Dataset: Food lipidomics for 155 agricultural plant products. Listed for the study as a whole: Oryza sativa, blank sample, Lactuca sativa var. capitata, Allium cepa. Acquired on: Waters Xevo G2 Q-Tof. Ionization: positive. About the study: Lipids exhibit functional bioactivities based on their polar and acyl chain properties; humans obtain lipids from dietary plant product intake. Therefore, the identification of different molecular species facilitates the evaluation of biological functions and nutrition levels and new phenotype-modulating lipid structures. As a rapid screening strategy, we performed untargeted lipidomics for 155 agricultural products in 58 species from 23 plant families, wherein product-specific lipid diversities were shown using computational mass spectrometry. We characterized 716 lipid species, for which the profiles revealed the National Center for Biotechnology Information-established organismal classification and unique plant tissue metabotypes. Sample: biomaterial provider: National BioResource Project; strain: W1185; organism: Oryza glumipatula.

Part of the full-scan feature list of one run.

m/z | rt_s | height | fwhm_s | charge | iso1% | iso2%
244.161 | 838 | 8.4e2 | 3 | - | - | -
269.127 | 838 | 7.7e2 | 3 | - | - | -
197.120 | 838 | 6.9e2 | 4 | - | - | -
175.097 | 838 | 6.9e2 | 2 | - | - | -
228.197 | 838 | 1.1e3 | 3 | - | - | -
197.116 | 838 | 9.5e2 | 5 | - | - | -
272.152 | 838 | 7.3e2 | 1 | - | - | -
141.090 | 839 | 1.1e3 | 3 | - | - | -
171.100 | 839 | 9.1e2 | 3 | - | - | -
193.125 | 839 | 8.9e2 | 2 | - | - | -
199.095 | 839 | 6.6e2 | 4 | - | - | -
241.145 | 839 | 1.3e3 | 3 | - | - | -
271.155 | 839 | 6.8e2 | 5 | - | - | -
151.097 | 839 | 8.2e2 | 2 | - | - | -
246.166 | 840 | 9.7e2 | 1 | - | - | -
244.152 | 840 | 8.5e2 | 3 | - | - | -
223.133 | 840 | 6.5e2 | 9 | - | - | -
171.150 | 840 | 1.1e3 | 5 | - | - | -
215.133 | 840 | 7.7e2 | 1 | - | - | -
197.155 | 840 | 6.9e2 | 4 | - | - | -
227.202 | 840 | 6.6e2 | 5 | - | - | -
209.148 | 840 | 6.5e2 | 2 | - | - | -
255.161 | 840 | 1.4e3 | 3 | - | - | -
251.188 | 840 | 1.0e3 | 3 | - | - | -
271.158 | 840 | 8.1e2 | 3 | - | - | -
165.092 | 840 | 6.5e2 | 6 | - | - | -
129.105 | 840 | 6.2e2 | 3 | - | - | -
391.278 | 840 | 6.0e2 | 2 | - | - | -
318.140 | 840 | 8.8e2 | 2 | - | - | -
251.124 | 840 | 8.0e2 | 3 | - | - | -
195.102 | 840 | 7.9e2 | 7 | - | - | -
234.132 | 840 | 6.4e2 | 3 | - | - | -
137.098 | 840 | 6.4e2 | 3 | - | - | -
253.181 | 841 | 9.8e2 | 1 | - | - | -
245.140 | 841 | 8.9e2 | 3 | - | - | -
269.139 | 841 | 8.2e2 | 6 | - | - | -
271.192 | 841 | 6.0e2 | 3 | - | - | -
253.144 | 841 | 1.1e3 | 3 | - | - | -
302.196 | 841 | 6.5e2 | 7 | - | - | -
213.107 | 841 | 1.2e3 | 1 | - | - | -
